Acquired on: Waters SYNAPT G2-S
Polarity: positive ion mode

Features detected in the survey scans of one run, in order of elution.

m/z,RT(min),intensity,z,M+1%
283.111,1.47,4.7e2,-,-
137.060,1.48,1.6e3,-,-
123.044,1.48,1.5e3,-,-
147.091,1.48,1.5e3,-,-
218.012,1.48,9.0e2,-,-
131.068,1.48,8.7e2,-,-
212.164,1.48,6.7e2,-,-
685.200,1.48,6.0e2,-,-
174.022,1.48,5.2e2,-,-
200.128,1.48,5.1e2,-,-
124.039,1.48,5.0e2,-,-
172.144,1.48,5.0e2,-,-
261.097,1.48,4.9e2,-,-
137.107,1.50,1.9e3,-,-
167.071,1.50,1.0e3,-,-
309.109,1.50,7.6e2,-,-
209.117,1.50,5.8e2,-,-
210.087,1.50,5.8e2,-,-
210.185,1.52,2.1e3,1,22
496.337,1.52,1.8e3,1,29
447.089,1.52,1.4e3,-,-
269.106,1.52,1.1e3,-,-
289.046,1.52,7.0e2,-,-
285.110,1.52,4.9e2,-,-
170.082,1.52,4.8e2,-,-
152.107,1.53,1.9e3,1,14
106.028,1.53,7.7e2,-,-
368.162,1.53,4.8e2,-,-
125.107,1.53,4.5e2,-,-
419.132,1.55,9.2e2,-,-
175.148,1.55,6.9e2,-,-
178.050,1.55,5.1e2,-,-
148.040,1.55,5.0e2,-,-
163.122,1.57,2.4e3,-,-
397.069,1.57,1.1e3,-,-
135.091,1.57,1.1e3,-,-
229.064,1.57,5.6e2,-,-
150.077,1.59,2.4e3,-,-
188.073,1.60,2.2e3,-,-
245.094,1.60,1.1e3,-,-
482.358,1.60,7.1e2,-,-
122.047,1.60,6.9e2,-,-
164.107,1.60,6.6e2,-,-
248.148,1.60,5.6e2,-,-
193.133,1.62,2.4e3,-,-
112.111,1.62,4.9e2,-,-
238.146,1.62,4.8e2,-,-
289.048,1.62,4.4e2,-,-
159.092,1.65,1.7e3,-,-
119.060,1.65,1.0e3,-,-
164.106,1.65,9.7e2,-,-
186.059,1.65,6.0e2,-,-
122.096,1.65,4.5e2,-,-
313.069,1.67,9.0e2,-,-
136.048,1.67,7.6e2,-,-
169.097,1.67,4.8e2,-,-
272.061,1.67,4.8e2,-,-
125.070,1.68,5.3e2,-,-
181.133,1.70,1.4e3,-,-
331.071,1.70,7.3e2,-,-
222.019,1.70,7.3e2,-,-
203.117,1.70,7.2e2,-,-
167.068,1.72,9.4e2,-,-
126.091,1.72,7.0e2,-,-
141.102,1.72,6.8e2,-,-
115.062,1.72,6.6e2,-,-
104.107,1.73,2.4e3,-,-
169.133,1.73,2.3e3,-,-
121.076,1.73,1.4e3,-,-
139.123,1.73,1.1e3,-,-
206.045,1.73,8.9e2,-,-
297.122,1.73,7.2e2,-,-
107.060,1.75,6.6e2,-,-
300.216,1.75,6.5e2,-,-
178.133,1.77,5.3e2,-,-
124.076,1.80,2.0e3,-,-
258.108,1.80,1.6e3,-,-
211.144,1.80,7.3e2,-,-
184.132,1.82,1.2e3,-,-
143.081,1.82,8.3e2,-,-
158.128,1.82,5.5e2,-,-
180.149,1.84,1.8e3,-,-
213.123,1.84,1.3e3,-,-
298.200,1.84,1.1e3,-,-
283.112,1.84,7.7e2,-,-
326.072,1.84,7.5e2,-,-
145.133,1.84,6.4e2,-,-
151.075,1.84,6.2e2,-,-
487.061,1.84,5.2e2,-,-
242.104,1.84,4.5e2,-,-
196.133,1.84,4.4e2,-,-
167.117,1.85,2.1e3,-,-
197.128,1.85,1.0e3,-,-
211.107,1.85,8.7e2,-,-
240.123,1.85,8.3e2,-,-
242.138,1.85,8.0e2,-,-
221.128,1.85,7.4e2,-,-
310.146,1.85,7.1e2,-,-
225.124,1.85,6.7e2,-,-
134.027,1.85,6.3e2,-,-
121.101,1.85,6.1e2,-,-
469.073,1.85,6.1e2,-,-
210.112,1.85,6.1e2,-,-
297.057,1.85,5.9e2,-,-
255.115,1.85,5.6e2,-,-
267.101,1.85,5.6e2,-,-
265.154,1.85,5.2e2,-,-
326.038,1.85,4.8e2,-,-
301.069,1.85,4.8e2,-,-
218.117,1.85,4.6e2,-,-
220.133,1.85,4.3e2,-,-
180.087,1.87,1.9e3,-,-
150.054,1.87,1.8e3,1,16
394.148,1.87,1.7e3,-,-
190.122,1.87,1.6e3,-,-
209.128,1.87,1.6e3,-,-
124.050,1.87,1.5e3,-,-
269.076,1.87,1.5e3,-,-
299.160,1.87,1.3e3,1,17
226.082,1.87,1.3e3,-,-
212.091,1.87,9.9e2,-,-
233.128,1.87,8.7e2,-,-
208.108,1.87,8.4e2,-,-
281.148,1.87,8.0e2,-,-
224.128,1.87,7.8e2,-,-
186.057,1.87,7.7e2,-,-
246.134,1.87,7.7e2,-,-
229.120,1.87,7.5e2,-,-
127.071,1.87,6.9e2,-,-
319.126,1.87,6.8e2,-,-
194.117,1.87,6.7e2,-,-
163.042,1.87,6.2e2,-,-
135.030,1.87,5.4e2,-,-
126.077,1.87,5.4e2,-,-
170.092,1.89,2.1e3,-,-
162.055,1.89,1.8e3,-,-
148.076,1.89,1.6e3,-,-
185.070,1.89,1.5e3,-,-
372.237,1.89,1.3e3,-,-
301.211,1.89,1.3e3,-,-
215.102,1.89,1.2e3,-,-
275.109,1.89,1.2e3,-,-
194.081,1.89,1.2e3,-,-
123.092,1.89,1.1e3,-,-
154.072,1.89,1.1e3,-,-
253.154,1.89,9.0e2,-,-
205.097,1.89,8.5e2,-,-
256.118,1.89,8.1e2,-,-
246.133,1.89,7.9e2,-,-
176.107,1.89,7.6e2,-,-
164.107,1.89,7.3e2,-,-
259.078,1.89,7.1e2,-,-
250.143,1.89,7.0e2,-,-
167.056,1.89,6.8e2,-,-
310.173,1.89,6.1e2,-,-
412.142,1.89,6.1e2,-,-
145.028,1.89,6.0e2,-,-
328.211,1.89,5.7e2,-,-
248.128,1.89,5.4e2,-,-
228.122,1.89,5.4e2,-,-
214.106,1.89,5.3e2,-,-
158.096,1.89,5.1e2,-,-
188.091,1.89,5.0e2,-,-
356.244,1.89,5.0e2,-,-
220.097,1.89,4.3e2,-,-
230.102,1.89,4.3e2,-,-
271.092,1.92,1.5e3,-,-
177.054,1.92,1.1e3,-,-
190.061,1.92,1.0e3,-,-
114.091,1.92,6.8e2,-,-
206.117,1.92,6.8e2,-,-
259.109,1.92,6.1e2,-,-
123.116,1.92,5.8e2,-,-
298.147,1.92,5.8e2,-,-
283.165,1.92,5.3e2,-,-
223.142,1.92,5.2e2,-,-
209.102,1.92,4.8e2,-,-
221.080,1.92,4.6e2,-,-
226.037,1.92,4.4e2,-,-
274.107,1.92,4.4e2,-,-
254.102,1.92,4.4e2,-,-
175.123,1.93,2.1e3,-,-
251.139,1.93,2.0e3,-,-
181.086,1.93,1.8e3,-,-
152.057,1.93,1.7e3,-,-
206.081,1.93,1.3e3,-,-
138.091,1.93,1.2e3,-,-
148.112,1.93,1.1e3,-,-
120.044,1.93,1.0e3,-,-
208.070,1.93,9.1e2,-,-
182.081,1.93,8.3e2,-,-
121.040,1.93,5.9e2,-,-
165.091,1.93,5.6e2,-,-
217.123,1.93,5.2e2,-,-
116.049,1.93,4.9e2,-,-
192.087,1.93,4.7e2,-,-
686.199,1.93,4.4e2,-,-
125.107,1.95,2.1e3,-,-
135.091,1.95,1.9e3,-,-
191.118,1.95,1.4e3,-,-
128.081,1.95,1.1e3,-,-
450.109,1.95,9.6e2,-,-
133.076,1.95,8.6e2,-,-
197.092,1.95,7.6e2,-,-
222.112,1.95,5.8e2,-,-
229.096,1.95,5.4e2,-,-
252.122,1.95,5.4e2,-,-
165.055,1.95,5.0e2,-,-
387.199,1.95,4.4e2,-,-
368.168,1.97,8.8e2,-,-
240.159,1.97,6.6e2,-,-
283.109,1.97,6.3e2,-,-
240.102,1.97,5.5e2,-,-
143.118,1.97,5.3e2,-,-
140.071,1.97,5.3e2,-,-
257.045,1.97,5.3e2,-,-
245.094,1.97,5.2e2,-,-
364.022,1.97,4.9e2,-,-
198.043,1.97,4.8e2,-,-
187.180,1.99,1.7e3,-,-
219.113,1.99,1.5e3,-,-
202.107,1.99,1.1e3,1,24
151.086,1.99,8.0e2,-,-
164.070,1.99,6.9e2,-,-
272.093,1.99,5.6e2,-,-
273.129,1.99,5.4e2,-,-
240.122,1.99,4.7e2,-,-
196.998,1.99,4.7e2,-,-
301.139,2.00,1.4e3,-,-
350.122,2.00,1.1e3,-,-
122.024,2.00,9.5e2,-,-
110.097,2.00,8.6e2,-,-
162.091,2.00,7.5e2,-,-
416.263,2.00,6.0e2,-,-
159.115,2.00,4.9e2,-,-
159.019,2.00,4.8e2,-,-
287.091,2.00,4.6e2,-,-
209.093,2.02,1.1e3,-,-
283.127,2.02,1.0e3,-,-
218.138,2.02,9.4e2,-,-
191.081,2.02,9.2e2,-,-
174.055,2.02,9.2e2,-,-
120.081,2.02,8.3e2,-,-
161.107,2.02,7.6e2,-,-
280.136,2.02,6.9e2,-,-
115.075,2.02,6.9e2,-,-
330.228,2.02,5.6e2,-,-
146.096,2.02,5.0e2,-,-
144.138,2.02,4.6e2,-,-
188.070,2.02,4.4e2,-,-
187.073,2.02,4.4e2,-,-
180.102,2.04,2.3e3,-,-
475.137,2.04,2.1e3,1,18
227.139,2.04,1.7e3,-,-
791.222,2.04,1.4e3,1,22
186.076,2.04,9.8e2,-,-
178.025,2.04,9.5e2,-,-
200.091,2.04,8.7e2,-,-
223.144,2.04,8.0e2,-,-
791.725,2.04,6.4e2,2,49
261.123,2.04,6.3e2,-,-
249.124,2.04,5.9e2,-,-
190.134,2.04,4.3e2,-,-
633.180,2.05,2.0e3,1,20
239.138,2.05,1.6e3,-,-
134.096,2.05,1.6e3,-,-
149.059,2.05,1.4e3,-,-
178.088,2.05,1.1e3,-,-
257.030,2.05,9.8e2,-,-
134.059,2.05,8.1e2,-,-
232.153,2.05,7.1e2,-,-
212.128,2.05,7.0e2,-,-
244.154,2.05,5.6e2,-,-
272.096,2.05,4.9e2,-,-
230.138,2.07,2.3e3,-,-
136.075,2.07,1.0e3,-,-
160.042,2.07,9.2e2,-,-
204.068,2.07,7.8e2,-,-
193.133,2.07,7.6e2,-,-
231.112,2.07,6.8e2,-,-
110.060,2.07,6.6e2,-,-
712.202,2.07,6.0e2,2,101
267.134,2.07,5.0e2,-,-
190.143,2.07,4.7e2,-,-
129.102,2.09,1.7e3,-,-
154.086,2.09,1.7e3,-,-
156.065,2.09,8.8e2,-,-
238.144,2.09,8.3e2,-,-
174.091,2.09,7.8e2,-,-
136.039,2.09,5.0e2,-,-
610.182,2.09,4.5e2,-,-
164.056,2.09,4.4e2,-,-
309.144,2.11,7.6e2,-,-
758.218,2.11,6.5e2,-,-
641.690,2.11,5.9e2,-,-
135.117,2.11,5.4e2,-,-
799.737,2.12,1.3e3,2,75
147.091,2.12,1.1e3,-,-
179.070,2.12,1.1e3,-,-
355.043,2.12,9.5e2,-,-
685.201,2.12,5.7e2,-,-
137.071,2.14,2.1e3,-,-
808.250,2.14,1.7e3,2,63
729.732,2.14,1.0e3,-,-
149.096,2.14,8.1e2,-,-
684.201,2.14,7.3e2,-,-
181.122,2.14,6.1e2,-,-
268.154,2.14,5.0e2,-,-
350.125,2.14,5.0e2,-,-
492.164,2.16,2.5e3,-,-
192.102,2.16,2.4e3,-,-
186.112,2.16,1.2e3,-,-
720.715,2.16,9.9e2,2,61
133.032,2.16,6.8e2,-,-
331.132,2.16,6.2e2,-,-
210.149,2.16,6.0e2,-,-
641.695,2.16,4.8e2,-,-
179.118,2.19,1.9e3,-,-
116.046,2.19,1.1e3,-,-
255.134,2.19,1.1e3,-,-
140.107,2.19,7.6e2,-,-
298.114,2.19,7.5e2,-,-
314.091,2.19,5.2e2,-,-
755.729,2.19,4.8e2,-,-
177.127,2.20,1.1e3,-,-
145.049,2.20,7.7e2,-,-
232.154,2.20,6.2e2,-,-
834.758,2.20,4.7e2,-,-
149.132,2.20,4.4e2,-,-
172.039,2.22,2.3e3,1,13
191.053,2.22,1.4e3,-,-
113.023,2.22,1.3e3,-,-
383.113,2.22,1.1e3,-,-
160.076,2.22,8.5e2,-,-
493.167,2.22,6.9e2,-,-
163.059,2.22,5.6e2,-,-
729.229,2.24,1.3e3,-,-
209.117,2.24,5.6e2,-,-
461.107,2.25,6.3e2,-,-
282.134,2.27,7.1e2,-,-
198.043,2.29,5.4e2,-,-
400.269,2.31,8.0e2,-,-
387.124,2.31,6.2e2,-,-
109.065,2.31,5.3e2,-,-
234.096,2.31,4.4e2,-,-
152.070,2.32,1.8e3,-,-
179.118,2.32,1.3e3,-,-
208.097,2.32,1.2e3,-,-
158.060,2.32,1.0e3,-,-
229.082,2.32,5.0e2,-,-
180.102,2.34,2.4e3,-,-
258.084,2.34,9.8e2,-,-
125.071,2.34,9.0e2,-,-
271.097,2.34,5.3e2,-,-
183.068,2.34,4.9e2,-,-
227.146,2.34,4.8e2,-,-
154.098,2.36,6.3e2,-,-
218.138,2.37,9.0e2,-,-
684.206,2.37,5.2e2,-,-
146.081,2.39,6.2e2,-,-
148.133,2.39,5.9e2,-,-
768.063,2.39,5.5e2,-,-
260.185,2.39,4.4e2,-,-
106.028,2.41,1.0e3,-,-
832.237,2.41,5.1e2,-,-
163.050,2.41,4.5e2,-,-
104.107,2.43,5.0e2,-,-
188.091,2.43,4.9e2,-,-
144.066,2.43,4.7e2,-,-
100.076,2.45,1.0e3,-,-
710.068,2.45,7.6e2,-,-
793.570,2.45,5.1e2,-,-
216.123,2.47,1.1e3,-,-
525.555,2.47,7.3e2,-,-
203.103,2.47,5.8e2,-,-
204.067,2.47,4.4e2,-,-
474.550,2.49,1.3e3,-,-
313.545,2.49,6.3e2,-,-
767.066,2.49,4.7e2,-,-
195.112,2.51,2.1e3,1,15
609.055,2.51,1.6e3,-,-
716.060,2.51,1.0e3,-,-
178.090,2.51,9.3e2,-,-
556.052,2.51,8.3e2,-,-
730.731,2.51,7.5e2,-,-
127.087,2.51,6.1e2,-,-
175.071,2.51,5.8e2,-,-
344.040,2.51,4.9e2,-,-
398.251,2.51,4.4e2,-,-
662.058,2.51,4.4e2,-,-
713.064,2.52,2.5e3,-,-
126.022,2.52,1.8e3,-,-
551.059,2.52,1.3e3,-,-
555.053,2.52,1.1e3,-,-
739.564,2.52,8.4e2,1,74
819.734,2.52,8.2e2,-,-
475.548,2.52,7.9e2,-,-
181.038,2.52,6.5e2,-,-
820.400,2.52,6.2e2,-,-
580.556,2.52,5.1e2,-,-
